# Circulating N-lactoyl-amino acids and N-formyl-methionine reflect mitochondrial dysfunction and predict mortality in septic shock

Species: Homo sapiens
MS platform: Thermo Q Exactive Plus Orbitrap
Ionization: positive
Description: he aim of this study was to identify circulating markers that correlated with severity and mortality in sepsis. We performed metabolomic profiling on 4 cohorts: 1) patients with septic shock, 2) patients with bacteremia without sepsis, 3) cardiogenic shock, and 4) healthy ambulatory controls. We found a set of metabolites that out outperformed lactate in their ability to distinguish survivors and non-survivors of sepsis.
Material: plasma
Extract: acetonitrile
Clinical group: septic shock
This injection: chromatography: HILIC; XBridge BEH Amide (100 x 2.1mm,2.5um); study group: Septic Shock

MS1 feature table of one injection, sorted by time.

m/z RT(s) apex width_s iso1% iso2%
517.936 344 4.4e5 9 - -
450.977 344 4.2e5 8 - -
298.025 344 4.2e5 8 - -
219.032 344 2.5e5 7 - -
165.100 344 2.4e5 6 - -
307.971 345 1.0e6 6 - -
555.986 345 9.9e5 6 - -
241.999 345 8.9e5 6 - -
391.980 345 8.8e5 6 - -
389.973 345 8.8e5 6 - -
776.990 345 8.5e5 9 - -
637.990 345 8.2e5 5 - -
104.956 345 8.2e5 8 - -
698.980 345 8.0e5 7 - -
473.983 345 7.9e5 5 - -
186.984 345 7.4e5 18 - -
301.990 345 7.0e5 6 - -
776.026 345 6.3e5 3 - -
710.961 345 5.8e5 9 - -
78.046 345 5.5e5 7 - -
244.954 345 5.1e5 14 - -
547.477 345 5.1e5 6 - -
858.993 345 5.1e5 10 - -
635.983 345 5.0e5 5 - -
76.039 345 4.8e5 7 - -
299.983 345 4.6e5 6 - -
471.976 345 4.5e5 6 - -
186.909 345 4.2e5 16 - -
699.504 345 4.0e5 5 - -
858.030 345 3.4e5 5 - -
299.010 345 3.2e5 18 - -
804.944 345 2.1e5 7 - -
696.031 346 1.1e6 5 - -
694.025 346 8.2e5 5 - -
576.498 346 7.8e5 5 - -
535.497 346 7.7e5 5 - -
778.034 346 7.6e5 5 - -
553.980 346 6.7e5 5 - -
587.957 346 6.4e5 13 - -
534.493 346 6.1e5 7 - -
739.982 346 4.7e5 8 - -
617.500 346 4.0e5 7 - -
588.479 346 3.9e5 8 - -
940.996 346 3.6e5 6 - -
532.981 346 3.1e5 8 - -
75.444 347 1.1e6 9 - -
418.989 347 1.1e6 17 - -
732.498 347 1.0e6 15 50 -
527.991 347 9.1e5 14 - -
432.974 347 8.2e5 18 - -
657.980 347 8.0e5 11 - -
433.036 347 8.0e5 32 - -
773.499 347 7.9e5 14 60 -
679.515 347 7.8e5 7 - -
867.483 347 7.3e5 16 - -
814.501 347 6.6e5 10 60 -
84.556 347 6.2e5 15 - -
575.495 347 5.2e5 6 - -
704.980 347 5.2e5 11 - -
843.521 347 5.1e5 6 - -
436.012 347 4.3e5 17 - -
882.954 347 3.8e5 8 - -
93.667 347 3.7e5 6 - -
826.981 347 3.5e5 15 - -
156.042 347 3.1e5 10 - -
266.609 347 2.6e5 8 - -
745.623 347 2.4e5 34 - -
658.503 347 2.4e5 5 - -
990.488 347 2.2e5 5 - -
879.964 347 2.0e5 6 - -
886.949 347 1.8e5 6 - -
896.002 349 1.0e6 14 56 -
534.975 349 9.7e5 9 38 -
884.021 349 7.0e5 8 59 -
172.980 349 6.4e5 34 - -
720.517 349 5.9e5 10 - -
949.485 349 5.9e5 7 - -
135.003 349 5.8e5 32 - -
500.992 349 5.7e5 20 - -
786.986 349 5.1e5 9 - -
751.964 349 5.1e5 13 - -
802.518 349 5.0e5 9 - -
444.985 349 3.3e5 13 - -
915.971 349 2.9e5 8 - -
271.421 349 2.2e5 7 - -
96.329 349 2.0e5 15 - -
744.979 350 5.3e5 10 - -
989.984 350 4.2e5 17 - -
802.020 351 1.1e6 9 - -
638.012 351 9.9e5 10 47 -
351.024 351 9.6e5 34 - -
763.021 351 8.7e5 10 - -
336.986 351 8.1e5 34 - -
937.003 351 7.9e5 10 58 -
486.489 351 6.6e5 14 - -
978.005 351 6.4e5 10 - -
78.107 351 6.1e5 23 - -
855.502 351 5.6e5 15 58 -
950.961 351 4.8e5 31 - -
187.082 351 4.4e5 20 - -
874.968 351 3.9e5 8 - -
87.218 351 3.8e5 13 - -
292.977 351 3.8e5 18 - -
645.434 351 3.4e5 7 - -
255.986 351 3.1e5 20 - -
797.962 351 2.5e5 9 - -
253.974 351 2.2e5 7 - -
270.017 351 2.2e5 8 - -
568.993 352 8.1e5 18 - -
105.028 352 7.8e5 16 - -
251.137 352 7.2e5 6 - -
269.145 352 6.2e5 9 - -
105.003 352 5.6e5 20 - -
333.140 352 5.1e5 5 - -
582.995 352 5.1e5 10 - -
927.028 352 2.8e5 8 - -
555.000 352 2.7e5 18 - -
104.920 352 2.2e5 9 - -
269.065 352 2.1e5 14 - -
207.014 353 9.4e5 6 - -
734.019 353 5.9e5 5 - -
371.020 353 5.1e5 7 - -
929.067 353 4.7e5 7 - -
529.011 354 1.1e6 5 - -
707.020 354 1.1e6 6 - -
441.094 354 1.0e6 5 - -
611.014 354 9.2e5 6 - -
652.015 354 9.0e5 5 - -
540.991 354 8.9e5 6 - -
847.065 354 8.9e5 5 - -
581.992 354 8.2e5 6 - -
663.996 354 8.0e5 5 - -
128.949 354 7.6e5 15 - -
789.022 354 7.3e5 5 - -
523.097 354 7.1e5 5 - -
687.103 354 6.7e5 5 - -
253.015 354 6.5e5 6 - -
499.989 354 6.4e5 8 - -
377.028 354 6.4e5 7 - -
871.026 354 6.4e5 7 - -
459.031 354 6.1e5 5 - -
603.035 354 6.0e5 5 - -
622.997 354 5.5e5 5 - -
775.019 354 5.2e5 5 - -
552.971 354 5.1e5 5 - -
745.998 354 4.8e5 6 - -
511.971 354 4.3e5 5 - -
868.958 354 4.2e5 10 - -
634.975 354 3.9e5 7 - -
541.034 354 3.6e5 5 - -
798.981 354 3.4e5 5 - -
839.982 354 3.2e5 6 - -
289.017 354 3.1e5 7 - -
693.518 356 3.2e5 5 - -
716.977 356 2.7e5 5 - -
364.047 357 8.8e5 8 - -
269.148 357 5.8e5 7 - -
610.056 357 4.0e5 6 - -
528.053 357 3.6e5 8 - -
481.429 357 3.4e5 23 - -
110.071 357 3.2e5 11 - -
282.044 358 1.1e6 9 - -
563.039 358 8.2e5 5 - -
446.049 358 3.8e5 11 - -
587.000 358 3.5e5 8 - -
175.006 358 3.5e5 6 - -
268.962 358 2.8e5 17 - -
268.936 358 2.7e5 17 - -
340.991 359 1.0e6 6 - -
481.036 359 9.4e5 6 - -
257.009 359 7.9e5 7 - -
422.994 359 6.3e5 6 - -
314.020 359 4.9e5 7 - -
481.931 359 4.3e5 23 - -
504.997 359 3.5e5 6 - -
645.042 359 3.3e5 5 - -
232.017 359 2.9e5 7 - -
510.936 359 2.7e5 18 - -
903.425 359 2.3e5 7 - -
296.066 360 9.5e5 6 - -
155.043 360 5.1e5 6 - -
341.031 360 3.9e5 8 - -
133.061 360 3.0e5 5 - -
423.033 360 2.4e5 5 - -
340.882 360 2.3e5 13 - -
271.423 360 2.2e5 10 - -
105.582 360 1.9e5 20 - -
168.100 361 6.4e5 5 - -
250.102 361 5.1e5 5 - -
259.028 361 3.9e5 7 - -
427.945 361 3.6e5 24 - -
721.876 361 2.5e5 11 - -
944.425 361 2.4e5 9 - -
313.143 361 1.9e5 7 - -
239.064 362 9.7e5 5 - -
283.028 362 7.3e5 5 - -
266.923 362 1.8e5 7 - -
128.949 364 1.1e6 10 - -
460.924 364 6.2e5 21 - -
730.894 364 2.6e5 16 - -
156.042 364 2.2e5 20 - -
138.013 364 1.3e5 7 - -
574.910 365 1.1e6 22 - -
533.909 365 1.0e6 10 - -
615.912 365 1.0e6 21 - -
492.907 365 9.5e5 14 - -
504.888 365 8.6e5 11 - -
820.919 365 8.4e5 21 - -
228.992 365 8.2e5 34 - -
686.436 365 6.2e5 21 - -
294.938 365 6.2e5 24 - -
542.927 365 5.5e5 18 - -
791.899 365 5.2e5 14 - -
563.431 365 5.2e5 15 - -
545.889 365 4.3e5 15 - -
318.900 365 3.5e5 9 - -
214.056 365 3.2e5 5 - -
762.877 365 3.2e5 5 - -
575.412 365 3.1e5 15 - -
481.916 365 3.0e5 11 - -
106.972 365 3.0e5 37 - -
967.885 365 2.9e5 8 - -
616.413 365 2.8e5 16 - -
692.854 365 2.4e5 10 - -
874.402 365 2.2e5 8 - -
815.860 365 2.2e5 7 - -
360.947 365 2.2e5 13 - -
377.945 365 2.1e5 8 - -
220.067 366 1.1e6 6 - -
832.900 366 1.1e6 21 29 -
668.894 366 1.1e6 17 - -
750.897 366 1.1e6 13 - -
192.024 366 1.0e6 5 - -
274.911 366 1.0e6 10 - -
214.006 366 9.8e5 5 - -
87.977 366 9.2e5 37 - -
104.999 366 7.1e5 24 - -
646.912 366 6.6e5 23 - -
176.103 366 5.8e5 5 - -
384.073 366 5.3e5 7 - -
170.092 366 4.6e5 6 - -
698.416 366 3.8e5 7 - -
187.011 366 3.6e5 18 - -
844.880 366 3.5e5 10 - -
451.906 366 3.3e5 17 - -
520.945 366 3.2e5 28 - -
803.879 366 3.1e5 11 - -
400.903 366 2.8e5 13 - -
598.872 366 2.7e5 9 - -
71.657 366 1.7e5 11 - -
85.040 366 1.3e5 9 - -
779.918 367 8.5e5 16 - -
212.972 367 2.6e5 30 - -
648.892 367 2.3e5 11 - -
128.959 368 1.1e6 36 - -
738.917 368 9.4e5 23 - -
861.921 368 7.1e5 21 58 -
873.902 368 6.2e5 17 - -
768.439 368 4.2e5 28 - -
955.904 368 3.8e5 26 - -
378.921 368 3.7e5 28 - -
903.424 368 3.5e5 7 - -
264.119 368 3.3e5 5 - -
457.467 368 3.0e5 16 - -
459.922 368 2.4e5 8 - -
657.979 368 2.1e5 8 - -
656.913 369 1.1e6 16 - -
518.966 369 1.1e6 32 - -
130.958 369 1.1e6 30 - -
633.454 369 1.0e6 22 - -
510.449 369 9.4e5 22 - -
960.964 369 8.7e5 9 30 -
727.939 369 7.5e5 14 - -
602.922 369 6.3e5 22 - -
439.925 369 6.1e5 15 - -
251.952 369 5.4e5 25 - -
517.990 369 5.0e5 34 - -
932.446 369 4.4e5 13 63 -
706.932 369 3.5e5 25 - -
623.954 369 2.9e5 21 - -
952.940 369 2.6e5 9 - -
705.957 369 2.1e5 16 - -
660.964 370 1.1e6 23 - -
943.924 370 6.7e5 20 - -
187.008 370 6.3e5 16 - -
742.967 370 5.5e5 13 - -
563.933 370 5.1e5 28 - -
597.512 370 3.4e5 6 - -
474.001 370 3.0e5 10 - -
476.962 370 2.6e5 9 - -
104.920 370 2.2e5 20 - -
199.991 370 1.8e5 15 - -
560.982 370 1.7e5 7 - -
674.456 372 1.0e6 21 46 -
75.444 372 9.4e5 7 - -
867.482 372 8.3e5 9 - -
269.022 372 7.3e5 11 - -
902.923 372 6.8e5 21 27 -
937.003 372 6.5e5 8 - -
624.930 372 5.8e5 24 - -
809.440 372 5.8e5 15 117 -
268.948 372 5.5e5 13 - -
604.433 372 5.3e5 20 - -
679.515 372 5.0e5 7 - -
761.518 372 4.7e5 7 - -
278.944 372 4.6e5 6 - -
269.027 372 4.5e5 16 - -
896.503 372 4.5e5 7 - -
292.977 372 4.2e5 11 - -
973.446 372 4.2e5 10 63 -
186.966 372 4.0e5 11 - -
187.080 372 3.9e5 9 - -
522.430 372 3.9e5 20 - -
186.976 372 3.1e5 21 - -
187.026 372 2.8e5 10 - -
788.935 372 2.7e5 25 - -
669.959 372 2.2e5 11 - -
442.950 372 2.0e5 13 - -
739.913 372 1.9e5 6 - -
84.964 372 1.7e5 8 - -
551.451 373 1.0e6 21 - -
931.943 373 9.0e5 11 31 -
879.462 373 8.0e5 8 - -
908.484 373 6.8e5 7 - -
838.462 373 6.7e5 11 - -
855.502 373 6.2e5 8 - -
351.020 373 6.1e5 30 - -
884.021 373 6.0e5 7 - -
469.448 373 5.8e5 18 - -
843.520 373 5.6e5 7 - -
978.004 373 4.8e5 7 - -
434.984 373 3.4e5 32 - -
269.987 373 2.5e5 13 - -
766.928 373 2.5e5 16 - -
870.938 373 2.3e5 23 - -
96.329 373 2.2e5 5 - -
80.769 373 2.1e5 16 - -
73.551 373 1.9e5 6 - -
646.936 373 1.9e5 15 - -
253.974 373 1.8e5 7 - -
785.479 374 1.1e6 9 - -
826.481 374 1.1e6 8 - -
786.955 374 1.1e6 22 28 -
350.979 374 1.1e6 33 - -
592.452 374 1.0e6 22 - -
715.457 374 1.0e6 31 - -
756.459 374 9.1e5 9 - -
773.499 374 8.9e5 8 62 -
797.460 374 8.0e5 10 - -
486.488 374 7.5e5 9 - -
645.435 374 7.0e5 14 - -
90.977 374 6.6e5 36 - -
251.983 374 6.0e5 23 - -
84.556 374 6.0e5 9 - -
920.465 374 6.0e5 10 - -
850.442 374 5.5e5 9 - -
949.485 374 5.4e5 8 141 -
961.465 374 5.2e5 6 - -
891.444 374 4.7e5 25 126 -
87.218 374 4.6e5 8 - -
664.997 374 3.4e5 6 - -
686.935 374 3.4e5 7 - -
990.487 374 3.3e5 5 - -
824.970 374 3.0e5 13 - -
444.985 374 2.8e5 14 - -
108.249 374 2.7e5 11 - -
555.000 374 2.6e5 9 - -
797.962 374 2.5e5 13 - -
266.607 374 2.3e5 18 - -
72.220 374 2.2e5 5 - -
681.940 374 1.8e5 7 - -
76.775 374 1.8e5 6 - -
128.950 375 9.3e5 6 - -
727.437 375 6.6e5 16 - -
728.915 375 6.2e5 23 - -
810.916 375 4.7e5 22 - -
186.911 375 4.4e5 7 - -
684.925 375 3.3e5 22 - -
308.990 375 2.8e5 5 - -
459.948 375 2.7e5 18 - -
415.959 375 2.7e5 30 - -
228.983 375 1.8e5 9 - -
438.916 376 9.5e5 21 - -
520.919 376 9.0e5 22 - -
422.885 376 7.4e5 5 - -
356.913 376 6.4e5 5 - -
105.029 376 6.2e5 6 - -
128.960 376 5.4e5 30 - -
400.903 376 5.0e5 3 - -
545.889 376 4.8e5 6 - -
104.981 376 4.7e5 7 - -
333.956 376 4.7e5 34 - -
482.907 376 4.6e5 3 - -
399.927 376 4.4e5 29 - -
564.909 376 4.2e5 33 - -
105.007 376 3.5e5 23 - -
272.957 376 2.9e5 21 - -
129.004 376 2.9e5 5 - -
128.905 376 2.9e5 23 - -
128.937 376 2.5e5 22 - -
